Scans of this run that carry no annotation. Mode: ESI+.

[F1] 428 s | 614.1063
81.0268 -> 17
83.0799 -> 12
87.0390 -> 20
97.0585 -> 11
99.0764 -> 42
101.0927 -> 20
108.0830 -> 48
115.0698 -> 21
117.0853 -> 40
137.1042 -> 100
166.1275 -> 31
175.1331 -> 36
176.7934 -> 11
186.1257 -> 13
195.1477 -> 27
195.8045 -> 22
196.1379 -> 25
204.1530 -> 14
206.1400 -> 26
215.1448 -> 59
224.1677 -> 33
233.1728 -> 28
234.8392 -> 12
273.1907 -> 12
279.2061 -> 13
293.2077 -> 15
302.2022 -> 14
312.2029 -> 11
331.2017 -> 10
389.2578 -> 35
407.2969 -> 10
411.3667 -> 14
427.7912 -> 10
447.2906 -> 18
563.3820 -> 16
610.6509 -> 10

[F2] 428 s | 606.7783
75.0329 -> 5
81.0612 -> 5
87.0382 -> 19
99.0761 -> 26
101.0536 -> 7
101.0921 -> 24
108.0823 -> 46
109.0994 -> 7
115.0715 -> 37
117.0880 -> 100
118.0891 -> 8
137.1036 -> 56
157.1191 -> 17
159.1350 -> 6
166.1252 -> 39
173.1151 -> 8
175.1314 -> 56
176.1329 -> 6
195.1473 -> 14
204.1546 -> 18
227.2033 -> 26
228.2032 -> 7
233.1733 -> 34
234.1810 -> 7
291.2155 -> 14
309.2291 -> 8
328.1835 -> 5
337.1140 -> 6
341.8749 -> 5
348.2453 -> 6
349.2593 -> 12
365.1432 -> 11
366.1456 -> 6
425.3087 -> 8
476.2860 -> 5
589.8969 -> 6

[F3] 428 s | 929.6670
87.0384 -> 9
99.0752 -> 8
117.0878 -> 9
157.1223 -> 11
166.1277 -> 11
175.1350 -> 26
186.1210 -> 10
197.1125 -> 14
215.1456 -> 20
233.1712 -> 10
264.1833 -> 8
273.1838 -> 17
302.2176 -> 9
331.2262 -> 11
387.2366 -> 10
389.2439 -> 8
447.2864 -> 23
503.3212 -> 13
505.3322 -> 16
563.3752 -> 26
564.3713 -> 9
592.9203 -> 8
603.4122 -> 10
621.4247 -> 18
679.4629 -> 39
737.4988 -> 31
738.4972 -> 9
795.5430 -> 25
796.5490 -> 8
853.5870 -> 20
854.5962 -> 9
911.6208 -> 10
926.0632 -> 8
926.6820 -> 13
927.1982 -> 11
929.6679 -> 100

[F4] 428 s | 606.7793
79.0605 -> 8
87.0380 -> 31
99.0754 -> 32
101.0936 -> 14
108.0823 -> 82
115.0715 -> 26
117.0863 -> 100
133.0846 -> 8
137.1027 -> 21
145.1008 -> 6
157.1183 -> 12
166.1256 -> 44
173.1161 -> 9
174.0751 -> 5
175.1301 -> 47
183.2125 -> 6
195.1460 -> 5
204.1544 -> 11
224.1696 -> 5
227.1967 -> 14
228.2037 -> 11
233.1758 -> 49
251.1670 -> 9
261.1201 -> 8
262.1342 -> 7
263.0949 -> 7
291.2206 -> 25
292.2164 -> 11
313.2776 -> 5
331.1570 -> 6
349.2659 -> 6
365.1446 -> 7
425.3058 -> 7
467.8032 -> 5
483.3530 -> 7
541.4055 -> 8

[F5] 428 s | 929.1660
87.0372 -> 6
99.0758 -> 14
101.0908 -> 7
115.0728 -> 9
117.0869 -> 15
157.0991 -> 8
175.1292 -> 15
186.1211 -> 16
206.1422 -> 10
223.1353 -> 7
244.1688 -> 6
299.7352 -> 9
331.2060 -> 10
353.2285 -> 8
371.2460 -> 7
389.2605 -> 15
390.2669 -> 7
447.2918 -> 15
476.8429 -> 9
505.3352 -> 15
506.3463 -> 6
563.3802 -> 23
564.3745 -> 8
621.4177 -> 28
622.4200 -> 16
679.4591 -> 29
737.4960 -> 17
795.5337 -> 13
851.5707 -> 7
853.5773 -> 25
911.6185 -> 6
920.6553 -> 7
927.2219 -> 6
929.1683 -> 100

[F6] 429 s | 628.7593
101.0920 -> 14
115.0700 -> 6
117.0877 -> 7
137.1090 -> 7
155.0742 -> 5
157.1235 -> 5
175.1333 -> 9
202.0881 -> 6
213.1215 -> 7
213.7812 -> 5
215.1423 -> 6
233.1142 -> 8
233.1747 -> 11
249.0445 -> 6
252.8915 -> 5
260.1365 -> 6
261.1350 -> 8
262.1357 -> 7
271.8229 -> 5
273.1836 -> 8
290.1568 -> 10
319.1888 -> 7
328.1852 -> 8
328.6886 -> 7
357.2011 -> 5
365.1459 -> 6
389.2611 -> 5
415.2590 -> 5
438.2894 -> 9
563.3842 -> 8
597.3408 -> 5
599.3027 -> 5
625.4096 -> 7
625.4970 -> 94
626.5077 -> 64
628.7603 -> 100

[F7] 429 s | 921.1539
99.0752 -> 27
101.0916 -> 41
115.0720 -> 23
117.0870 -> 55
157.1185 -> 44
159.1373 -> 18
175.1296 -> 47
186.1229 -> 81
206.1404 -> 20
215.1447 -> 82
233.1746 -> 44
235.1613 -> 17
244.1654 -> 64
264.1836 -> 21
273.1864 -> 100
291.2173 -> 22
302.2080 -> 63
302.7089 -> 22
311.2137 -> 16
331.2257 -> 48
360.2498 -> 32
360.7497 -> 19
389.2546 -> 31
447.2940 -> 46
505.3372 -> 50
563.3785 -> 41
621.4185 -> 48
679.4608 -> 52
680.4606 -> 17
737.5001 -> 57
738.5073 -> 23
795.5475 -> 33
796.5441 -> 24
853.5934 -> 29
911.6262 -> 22
917.1284 -> 21

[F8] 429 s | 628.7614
99.0759 -> 9
108.0811 -> 24
115.0727 -> 12
117.0871 -> 27
157.1193 -> 11
173.0766 -> 8
174.0670 -> 16
175.0629 -> 12
175.1294 -> 17
193.7744 -> 28
194.1055 -> 15
203.0869 -> 9
207.0197 -> 8
213.1184 -> 14
232.1095 -> 16
247.8301 -> 13
261.1372 -> 13
262.1373 -> 9
290.1548 -> 14
291.2230 -> 8
299.1377 -> 8
305.8686 -> 10
307.1026 -> 7
319.1789 -> 8
328.6841 -> 9
339.2380 -> 9
389.2567 -> 8
438.2873 -> 10
505.3430 -> 11
563.3756 -> 13
621.4191 -> 11
625.4059 -> 9
625.5008 -> 77
626.3240 -> 8
626.5031 -> 53
628.7579 -> 100

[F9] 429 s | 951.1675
115.0735 -> 42
117.0864 -> 54
157.1198 -> 38
159.1370 -> 43
175.1334 -> 44
186.1231 -> 62
197.1130 -> 23
215.1457 -> 72
233.1738 -> 26
244.1660 -> 100
273.1857 -> 64
302.2081 -> 64
302.7054 -> 21
313.2024 -> 30
331.2323 -> 21
340.2376 -> 22
360.2470 -> 48
389.2710 -> 24
390.2510 -> 19
447.3170 -> 28
476.3310 -> 19
505.3391 -> 57
506.3420 -> 29
563.3810 -> 44
563.9008 -> 26
592.4232 -> 30
592.9097 -> 21
621.4161 -> 55
622.4226 -> 23
679.4603 -> 43
737.5012 -> 70
793.5214 -> 25
795.5663 -> 56
853.5896 -> 31
911.6279 -> 45
920.6392 -> 21

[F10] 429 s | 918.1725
99.0755 -> 33
101.0912 -> 26
115.0712 -> 21
117.0863 -> 57
157.1206 -> 28
159.1347 -> 23
175.1311 -> 64
186.1224 -> 64
206.1393 -> 26
215.1443 -> 52
233.1749 -> 49
235.1627 -> 26
244.1660 -> 87
273.1858 -> 100
291.2177 -> 16
293.2038 -> 18
302.2074 -> 81
302.7078 -> 17
331.2274 -> 58
360.2499 -> 22
389.2552 -> 44
447.3001 -> 33
505.3406 -> 70
506.3364 -> 20
563.3746 -> 44
621.4146 -> 70
677.4396 -> 21
679.4612 -> 55
737.5023 -> 73
738.5040 -> 28
795.5400 -> 35
796.5492 -> 25
853.5836 -> 35
854.5789 -> 20
911.6234 -> 23
916.6226 -> 25

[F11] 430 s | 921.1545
87.0396 -> 23
99.0754 -> 23
101.0916 -> 38
115.0719 -> 30
117.0874 -> 85
157.1016 -> 28
157.1180 -> 39
159.1362 -> 20
175.1312 -> 75
186.1223 -> 87
206.1383 -> 26
215.1452 -> 72
233.1746 -> 46
244.1653 -> 81
273.1868 -> 100
291.2185 -> 20
302.2081 -> 88
302.7097 -> 26
331.2274 -> 41
360.2502 -> 43
389.2573 -> 38
418.2895 -> 27
447.2946 -> 58
505.3361 -> 49
563.3833 -> 33
564.3788 -> 28
621.4206 -> 40
622.4247 -> 21
679.4592 -> 60
680.4606 -> 28
737.5001 -> 56
738.5037 -> 21
795.5427 -> 38
853.5867 -> 30
911.6285 -> 31
921.1520 -> 20

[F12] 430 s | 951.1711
81.0263 -> 25
99.0755 -> 48
101.0932 -> 35
117.0868 -> 75
157.1187 -> 40
175.1311 -> 49
186.1215 -> 77
206.1354 -> 35
215.1426 -> 63
233.1722 -> 66
244.1659 -> 69
273.1846 -> 86
274.1872 -> 25
291.2150 -> 25
302.2100 -> 83
313.1991 -> 28
328.7509 -> 27
331.2292 -> 100
340.2342 -> 25
389.2686 -> 48
447.2921 -> 73
476.3352 -> 29
505.3400 -> 46
534.3630 -> 26
563.3725 -> 70
621.4167 -> 33
679.4636 -> 39
680.4555 -> 40
737.5005 -> 46
738.5121 -> 21
795.5532 -> 69
853.5851 -> 32
854.5869 -> 25
911.6150 -> 27
920.6533 -> 30
921.1880 -> 24

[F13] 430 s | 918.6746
87.0397 -> 21
99.0767 -> 40
101.0925 -> 31
115.0713 -> 27
117.0866 -> 58
157.1026 -> 24
157.1214 -> 33
159.1346 -> 21
175.1307 -> 80
186.1237 -> 67
215.1447 -> 59
233.1729 -> 48
244.1654 -> 77
264.1798 -> 19
273.1870 -> 72
291.2175 -> 20
302.2068 -> 100
302.7079 -> 22
331.2277 -> 45
331.7321 -> 20
360.2513 -> 20
389.2603 -> 34
447.2955 -> 59
476.3348 -> 19
505.3362 -> 46
563.3830 -> 39
621.4200 -> 53
679.4612 -> 59
680.4599 -> 20
737.5041 -> 73
738.5052 -> 19
795.5436 -> 46
796.5455 -> 25
853.5896 -> 37
911.6253 -> 23
917.1219 -> 23

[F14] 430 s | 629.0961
99.0767 -> 14
108.0850 -> 9
117.0870 -> 12
137.1048 -> 11
155.0770 -> 7
175.0672 -> 7
175.1321 -> 20
193.7745 -> 6
195.7864 -> 6
204.0916 -> 8
232.1175 -> 4
233.1088 -> 8
233.1710 -> 5
261.1366 -> 11
264.2712 -> 4
267.1746 -> 4
328.1807 -> 9
329.1750 -> 5
329.6943 -> 5
358.6926 -> 4
380.2455 -> 6
444.2664 -> 4
444.7681 -> 4
467.3081 -> 4
473.2786 -> 4
496.3301 -> 8
563.3778 -> 6
621.4125 -> 7
625.5086 -> 8
626.4953 -> 11
629.0915 -> 100

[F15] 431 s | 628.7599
99.0743 -> 8
108.0834 -> 8
117.0870 -> 5
157.1215 -> 8
161.0789 -> 8
166.1247 -> 5
174.0647 -> 4
175.0891 -> 10
175.1298 -> 6
186.1158 -> 4
193.7711 -> 5
203.0965 -> 4
213.1175 -> 6
213.7850 -> 5
214.1194 -> 8
232.1169 -> 8
233.1124 -> 6
233.1776 -> 9
244.1607 -> 7
249.0586 -> 4
262.1333 -> 7
291.3594 -> 5
299.1592 -> 5
328.1805 -> 10
328.6874 -> 4
351.7309 -> 4
385.2093 -> 5
389.2401 -> 5
415.2356 -> 6
424.1903 -> 5
447.3016 -> 5
481.2264 -> 4
496.3233 -> 4
621.4200 -> 6
625.5022 -> 6
628.7593 -> 100

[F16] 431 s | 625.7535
477.9877 -> 4
540.0066 -> 6
541.0077 -> 4
622.0275 -> 100
623.0304 -> 82
624.0341 -> 14

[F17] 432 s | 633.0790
81.0270 -> 13
101.0917 -> 10
108.0825 -> 46
115.0715 -> 12
137.1021 -> 17
175.1275 -> 25
181.0975 -> 9
186.1218 -> 23
209.0285 -> 12
249.0591 -> 11
270.1469 -> 9
318.1768 -> 15
331.2112 -> 15
337.1006 -> 12
371.2406 -> 16
390.9328 -> 10
398.3820 -> 9
505.3337 -> 10
537.2709 -> 9
543.3073 -> 10
563.3732 -> 25
563.4222 -> 10
597.3157 -> 19
621.4241 -> 32
622.4102 -> 12
625.5549 -> 9
629.4214 -> 33
629.4844 -> 15
629.7607 -> 100
630.0959 -> 30
630.4432 -> 17
631.5458 -> 9
633.0754 -> 28

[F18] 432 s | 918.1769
87.0384 -> 27
99.0750 -> 29
101.0918 -> 38
115.0704 -> 26
117.0865 -> 54
157.0990 -> 37
157.1199 -> 44
159.1343 -> 19
175.1311 -> 89
186.1226 -> 71
206.1380 -> 26
215.1442 -> 63
233.1766 -> 59
244.1643 -> 100
273.1852 -> 100
293.2042 -> 25
302.2071 -> 43
302.7072 -> 37
331.2141 -> 23
331.7323 -> 18
360.2507 -> 20
389.2527 -> 46
447.2946 -> 45
505.3370 -> 51
563.3765 -> 40
621.4158 -> 57
622.4189 -> 27
679.4588 -> 83
680.4680 -> 33
737.5040 -> 50
738.4911 -> 19
795.5441 -> 58
796.5498 -> 28
853.5854 -> 38
854.5758 -> 19
911.6287 -> 36

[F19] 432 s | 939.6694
87.0414 -> 27
99.0803 -> 28
101.0918 -> 34
108.0797 -> 36
115.0719 -> 32
117.0846 -> 100
133.0810 -> 16
137.1035 -> 20
157.1193 -> 30
175.1290 -> 82
195.1461 -> 19
204.1574 -> 33
215.1688 -> 32
233.1166 -> 20
233.1708 -> 46
262.1174 -> 17
262.1944 -> 68
289.2024 -> 20
290.1538 -> 22
291.2139 -> 78
320.7371 -> 25
329.2474 -> 25
329.7579 -> 21
349.2553 -> 25
387.7824 -> 24
407.3029 -> 29
425.3133 -> 32
445.3253 -> 20
603.5344 -> 18
657.4744 -> 18
829.4882 -> 19
831.3575 -> 16
909.6578 -> 17
936.1235 -> 18
937.6353 -> 43
938.1100 -> 53

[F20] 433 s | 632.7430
100.0775 -> 6
155.0773 -> 7
157.1215 -> 9
175.1315 -> 6
186.1205 -> 6
193.0073 -> 6
194.1102 -> 6
195.1106 -> 7
203.0880 -> 8
214.1355 -> 5
217.1273 -> 6
233.1191 -> 7
249.0647 -> 8
262.8316 -> 6
271.1649 -> 6
319.1807 -> 8
367.1394 -> 14
377.7193 -> 6
423.1877 -> 7
505.3305 -> 19
597.3172 -> 11
599.2720 -> 8
621.4020 -> 9
622.4180 -> 12
625.8947 -> 5
628.7658 -> 12
629.0928 -> 100
629.4276 -> 51
629.7632 -> 16
630.1007 -> 7
630.4460 -> 6
632.7480 -> 37

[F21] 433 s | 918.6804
99.0766 -> 44
101.0924 -> 25
117.0878 -> 78
157.1021 -> 39
157.1175 -> 34
175.1320 -> 51
186.1233 -> 66
215.1463 -> 71
233.1731 -> 35
235.1583 -> 23
244.1641 -> 100
264.1841 -> 24
273.1873 -> 75
291.2178 -> 22
302.2080 -> 76
313.1936 -> 22
322.2188 -> 20
331.2300 -> 41
331.7308 -> 26
360.2519 -> 25
389.2520 -> 56
447.2939 -> 73
505.3380 -> 54
563.3760 -> 77
621.4176 -> 48
622.4238 -> 23
679.4552 -> 62
680.4651 -> 43
737.5013 -> 65
738.5059 -> 27
795.5391 -> 66
796.5468 -> 19
853.5929 -> 46
854.5907 -> 30
911.6275 -> 27
912.6371 -> 20

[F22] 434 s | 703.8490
81.0641 -> 8
87.0385 -> 7
87.0788 -> 13
89.0539 -> 9
101.1001 -> 13
108.0829 -> 25
115.0694 -> 19
117.0865 -> 28
133.0822 -> 12
175.1289 -> 47
205.0705 -> 7
233.1746 -> 17
251.0464 -> 7
283.2621 -> 21
289.1858 -> 11
291.2245 -> 9
292.2445 -> 10
293.2253 -> 9
305.1440 -> 7
349.2557 -> 16
356.0527 -> 8
365.1365 -> 100
366.1407 -> 17
371.1069 -> 8
378.3949 -> 7
383.3465 -> 9
386.7184 -> 7
401.2646 -> 10
429.0436 -> 8
435.2383 -> 7
541.4037 -> 9
645.3781 -> 7
659.4564 -> 8
688.4713 -> 7
701.4595 -> 10
701.5195 -> 15

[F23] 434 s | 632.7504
81.0271 -> 7
99.0761 -> 12
108.0851 -> 14
115.0727 -> 17
117.0852 -> 11
166.1250 -> 9
174.0647 -> 9
175.0672 -> 8
175.1500 -> 7
186.1186 -> 9
204.1528 -> 6
215.1438 -> 10
233.1760 -> 8
247.0455 -> 7
260.1353 -> 6
261.1315 -> 10
269.2476 -> 9
273.1764 -> 9
283.2639 -> 8
307.1098 -> 7
319.1768 -> 6
322.2246 -> 7
323.1870 -> 6
389.2631 -> 8
447.2878 -> 10
563.3726 -> 10
588.5070 -> 6
599.3124 -> 8
621.4099 -> 8
629.0942 -> 100
629.4279 -> 62
629.7612 -> 36
630.0916 -> 7
630.3884 -> 7
630.4737 -> 8
632.7467 -> 42

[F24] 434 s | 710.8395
81.0244 -> 11
108.0837 -> 13
115.0697 -> 9
137.1038 -> 12
157.1213 -> 8
166.1286 -> 26
175.1304 -> 23
187.1263 -> 8
195.1479 -> 13
215.1604 -> 12
215.8307 -> 10
231.1669 -> 7
233.1675 -> 11
264.1827 -> 13
282.2173 -> 14
291.2278 -> 8
327.1374 -> 7
338.2382 -> 8
349.2314 -> 8
365.1335 -> 100
366.1341 -> 71
389.2462 -> 11
397.2704 -> 8
401.2969 -> 10
447.2923 -> 23
486.3265 -> 7
505.3338 -> 9
515.3669 -> 7
563.3745 -> 8
671.3731 -> 8
679.4681 -> 17
707.4342 -> 9
707.4968 -> 17
707.5891 -> 37
708.5803 -> 23
708.6172 -> 19

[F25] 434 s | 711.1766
81.0280 -> 7
108.0824 -> 18
117.0878 -> 39
137.1055 -> 25
157.1183 -> 9
166.1264 -> 32
175.1362 -> 7
185.1117 -> 6
186.1221 -> 23
195.1454 -> 16
195.7988 -> 6
204.1546 -> 6
210.1319 -> 7
215.1542 -> 12
233.1736 -> 13
235.1628 -> 12
253.1824 -> 7
253.8548 -> 8
299.2072 -> 7
353.1603 -> 6
361.2047 -> 8
365.1365 -> 57
366.1422 -> 34
401.2919 -> 7
447.2929 -> 11
563.8909 -> 6
655.4379 -> 6
679.4478 -> 6
706.7747 -> 8
707.4974 -> 16
707.5655 -> 21
707.6251 -> 11
708.5146 -> 6
708.5854 -> 19
709.4631 -> 100
709.5926 -> 23

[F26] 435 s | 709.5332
99.0783 -> 5
108.0819 -> 11
117.0902 -> 11
137.1048 -> 7
157.1109 -> 7
166.1248 -> 7
167.1269 -> 4
175.1338 -> 4
186.1211 -> 4
195.1441 -> 8
215.1559 -> 7
233.1743 -> 9
234.8346 -> 4
271.2077 -> 6
275.1863 -> 6
331.2304 -> 6
365.1360 -> 100
366.1395 -> 21
389.2490 -> 7
401.2941 -> 5
505.3297 -> 4
563.3640 -> 5
622.4197 -> 4
695.4911 -> 5
706.5913 -> 5
707.4348 -> 5
707.4954 -> 7
707.5803 -> 26

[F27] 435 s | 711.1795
103.0682 -> 5
108.0416 -> 4
108.0845 -> 10
115.0724 -> 7
117.0871 -> 10
137.1022 -> 4
146.1100 -> 6
157.1030 -> 5
166.1244 -> 26
175.1329 -> 7
186.1234 -> 22
195.1467 -> 10
204.1510 -> 9
215.1506 -> 7
233.1718 -> 13
282.1955 -> 4
301.2024 -> 4
337.0995 -> 5
343.2122 -> 5
357.2715 -> 5
365.1353 -> 36
366.1386 -> 19
389.2465 -> 6
397.3782 -> 5
447.2976 -> 7
456.3248 -> 4
505.8539 -> 4
563.3882 -> 5
621.4234 -> 6
651.4403 -> 8
707.5157 -> 12
707.5821 -> 11
708.4855 -> 8
708.5943 -> 13
709.4592 -> 100
709.5994 -> 23

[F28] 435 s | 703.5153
97.0610 -> 14
99.0619 -> 10
99.0795 -> 16
101.0905 -> 20
115.0700 -> 13
117.0872 -> 45
125.0853 -> 9
157.1213 -> 9
161.1030 -> 9
166.1184 -> 9
173.1118 -> 19
175.1331 -> 41
183.1928 -> 9
191.0627 -> 9
195.1450 -> 19
233.1690 -> 23
265.0546 -> 7
283.2632 -> 18
284.2605 -> 8
291.2093 -> 11
299.0697 -> 7
311.0746 -> 7
311.2908 -> 13
337.1076 -> 12
349.2599 -> 12
365.1367 -> 100
366.1345 -> 18
395.2053 -> 8
438.2839 -> 9
541.3869 -> 9
600.4597 -> 11
617.0073 -> 8
687.4846 -> 27
701.5087 -> 8
701.5563 -> 8
703.5217 -> 9

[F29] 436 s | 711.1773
99.0348 -> 7
99.0757 -> 15
101.0915 -> 8
108.0813 -> 44
115.0707 -> 10
117.0865 -> 32
137.1040 -> 32
157.1210 -> 11
166.1279 -> 9
175.1302 -> 42
186.1230 -> 16
195.8003 -> 16
196.1336 -> 8
215.1445 -> 13
233.1742 -> 21
234.1794 -> 7
235.1579 -> 11
244.1634 -> 9
273.1959 -> 20
291.2134 -> 17
337.1006 -> 10
365.1335 -> 84
366.1347 -> 35
367.1468 -> 7
398.2860 -> 7
401.2929 -> 9
447.2921 -> 17
448.2932 -> 8
545.3710 -> 7
707.4814 -> 9
707.5121 -> 10
707.5750 -> 41
708.4890 -> 11
708.5939 -> 27
709.4613 -> 100
709.5935 -> 29

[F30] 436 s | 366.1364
100.1194 -> 6
135.9315 -> 8
150.9675 -> 5
156.9855 -> 9
157.9883 -> 5
173.0054 -> 7
173.0782 -> 8
190.9980 -> 7
199.0539 -> 7
227.1872 -> 7
243.0701 -> 5
243.1121 -> 11
244.0988 -> 11
263.0706 -> 5
277.1357 -> 5
293.0680 -> 5
324.2892 -> 5
324.3222 -> 25
335.9964 -> 7
346.1176 -> 7
366.1372 -> 100

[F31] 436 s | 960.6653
115.0708 -> 6
133.0807 -> 4
175.1187 -> 4
179.0696 -> 5
185.1202 -> 5
203.0908 -> 4
264.1878 -> 4
273.1879 -> 4
282.6933 -> 4
299.2687 -> 4
311.2151 -> 7
359.0294 -> 5
427.1933 -> 4
447.2824 -> 4
450.7218 -> 4
505.3169 -> 4
508.8287 -> 5
561.3688 -> 5
616.5190 -> 4
619.3837 -> 5
621.4208 -> 4
680.4498 -> 4
737.5035 -> 5
795.5417 -> 4
853.5659 -> 5
879.5114 -> 4
911.6283 -> 4
923.5550 -> 5
952.7800 -> 4
956.6430 -> 6
957.1758 -> 7
957.6797 -> 15
958.1894 -> 11
958.2955 -> 5
958.6840 -> 7
960.6646 -> 100

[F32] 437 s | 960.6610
99.0742 -> 4
101.0926 -> 6
131.0894 -> 3
157.1109 -> 4
175.1419 -> 6
206.1373 -> 3
215.1731 -> 4
233.1720 -> 3
262.2089 -> 5
273.1832 -> 3
285.1909 -> 3
287.1875 -> 4
320.2304 -> 3
339.2157 -> 4
351.2372 -> 3
355.0591 -> 3
397.2560 -> 4
431.1857 -> 3
541.2783 -> 4
548.4805 -> 3
564.3881 -> 4
736.4743 -> 3
737.5057 -> 5
853.5831 -> 7
921.1234 -> 3
951.5256 -> 3
954.1893 -> 4
956.3640 -> 3
957.1847 -> 11
957.4803 -> 3
957.6752 -> 10
957.8378 -> 3
958.2048 -> 9
958.3364 -> 3
958.6898 -> 22
960.6620 -> 100

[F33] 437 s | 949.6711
115.0699 -> 28
117.0880 -> 45
157.1187 -> 33
159.1307 -> 25
175.1294 -> 48
186.1241 -> 47
206.1411 -> 18
215.1429 -> 52
244.1638 -> 28
264.1780 -> 20
273.1820 -> 37
302.2130 -> 28
311.2146 -> 27
331.2315 -> 25
387.2296 -> 23
389.2674 -> 29
418.2896 -> 26
447.3054 -> 30
485.3379 -> 18
503.3210 -> 27
505.3308 -> 24
506.3469 -> 21
561.3685 -> 18
619.4060 -> 30
621.4194 -> 41
677.4529 -> 21
679.4665 -> 37
737.5009 -> 38
795.5399 -> 37
853.5743 -> 26
920.6671 -> 24
945.6550 -> 60
946.1336 -> 100
946.6453 -> 86
947.1550 -> 30
947.6567 -> 23

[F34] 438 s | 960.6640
115.0709 -> 3
117.0854 -> 3
137.1051 -> 3
156.0933 -> 3
157.1209 -> 4
175.1292 -> 4
186.1403 -> 3
204.1578 -> 3
206.1355 -> 3
216.1660 -> 2
224.1746 -> 2
235.1495 -> 3
244.1601 -> 2
273.1978 -> 2
287.1934 -> 3
291.2499 -> 3
313.1898 -> 2
444.8252 -> 3
447.2906 -> 5
505.3391 -> 5
521.3109 -> 2
563.3835 -> 2
564.3781 -> 3
651.4678 -> 2
679.4551 -> 3
687.9907 -> 3
708.9810 -> 2
726.1681 -> 3
735.4851 -> 4
911.6230 -> 3
957.1945 -> 5
957.7056 -> 8
958.1854 -> 13
958.3265 -> 3
958.6924 -> 10
960.6618 -> 100

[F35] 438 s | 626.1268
541.0091 -> 5
622.0301 -> 14
623.0327 -> 100
624.0333 -> 21

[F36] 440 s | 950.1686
87.0389 -> 24
99.0758 -> 38
115.0719 -> 29
117.0873 -> 100
157.1173 -> 25
159.1366 -> 21
175.1297 -> 23
186.1194 -> 30
215.1469 -> 23
243.1609 -> 34
244.1651 -> 64
272.1792 -> 21
273.1866 -> 72
301.1994 -> 21
302.2045 -> 87
331.2273 -> 36
360.2465 -> 44
360.7570 -> 26
389.2529 -> 34
389.2831 -> 31
447.2994 -> 30
505.3327 -> 31
561.3646 -> 23
563.3777 -> 33
621.4196 -> 57
679.4568 -> 90
680.4720 -> 25
737.4990 -> 31
795.5485 -> 36
796.5431 -> 28
853.5930 -> 40
911.6158 -> 24
945.6340 -> 31
946.1561 -> 60
946.6390 -> 42
947.1366 -> 26

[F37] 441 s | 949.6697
99.0746 -> 81
101.0932 -> 33
115.0703 -> 71
117.0870 -> 50
157.1203 -> 46
159.1358 -> 35
175.1325 -> 61
186.1214 -> 62
215.1444 -> 38
215.1634 -> 33
233.1704 -> 42
244.1642 -> 60
264.1839 -> 27
273.1866 -> 78
302.2090 -> 55
328.7442 -> 26
331.2283 -> 62
389.2641 -> 51
447.2943 -> 32
503.3159 -> 46
505.3269 -> 31
563.3732 -> 54
621.4219 -> 53
677.4430 -> 26
679.4631 -> 86
737.4979 -> 46
738.5072 -> 25
793.5350 -> 26
795.5438 -> 67
796.5414 -> 26
853.5818 -> 62
945.6384 -> 59
945.6965 -> 29
946.1445 -> 100
946.6481 -> 59
947.1533 -> 28

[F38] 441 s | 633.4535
81.0271 -> 14
87.0400 -> 30
99.0774 -> 24
108.0823 -> 100
115.0667 -> 13
116.0714 -> 15
117.0877 -> 58
137.1045 -> 28
157.0758 -> 14
157.1201 -> 15
166.1267 -> 25
175.1309 -> 31
176.7914 -> 18
177.1316 -> 12
186.1201 -> 16
195.1430 -> 18
195.7988 -> 15
200.1267 -> 17
206.1374 -> 32
214.1392 -> 10
215.1470 -> 46
233.1745 -> 37
245.1616 -> 12
273.1866 -> 19
294.1962 -> 10
312.9418 -> 10
320.1810 -> 11
331.2099 -> 11
389.2489 -> 42
397.8500 -> 11
447.2974 -> 26
448.3035 -> 13
505.3341 -> 36
563.3868 -> 22
621.4096 -> 16
630.4476 -> 11

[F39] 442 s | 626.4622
99.0750 -> 8
108.0818 -> 16
115.0726 -> 5
117.0866 -> 15
137.1046 -> 9
157.1200 -> 6
166.1300 -> 4
175.1312 -> 15
195.1464 -> 5
207.9485 -> 4
233.1767 -> 8
245.9336 -> 4
246.9215 -> 4
325.2032 -> 4
622.0176 -> 8
623.0318 -> 100
624.0317 -> 33

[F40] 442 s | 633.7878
87.0365 -> 37
99.0774 -> 32
108.0807 -> 100
115.0723 -> 33
117.0880 -> 71
137.1047 -> 41
157.1203 -> 38
159.1362 -> 15
173.1195 -> 18
175.1343 -> 70
177.1158 -> 16
195.1475 -> 31
195.8036 -> 67
204.1520 -> 26
215.1486 -> 56
224.1729 -> 18
233.1784 -> 23
234.8392 -> 15
244.1605 -> 37
253.8467 -> 20
256.1634 -> 21
273.1850 -> 23
291.2181 -> 23
302.2124 -> 18
320.7499 -> 14
365.1310 -> 19
387.2264 -> 17
389.2555 -> 26
427.2948 -> 20
447.2966 -> 20
448.2933 -> 18
487.3365 -> 16
505.3401 -> 55
561.3600 -> 20
563.3785 -> 18
564.3806 -> 17

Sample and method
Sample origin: Homo sapiens
MS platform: maXis
Study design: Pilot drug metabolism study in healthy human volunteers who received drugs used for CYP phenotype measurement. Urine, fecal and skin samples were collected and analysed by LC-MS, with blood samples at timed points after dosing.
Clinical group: healthy
Material: skin
Data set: DrugMetabolism
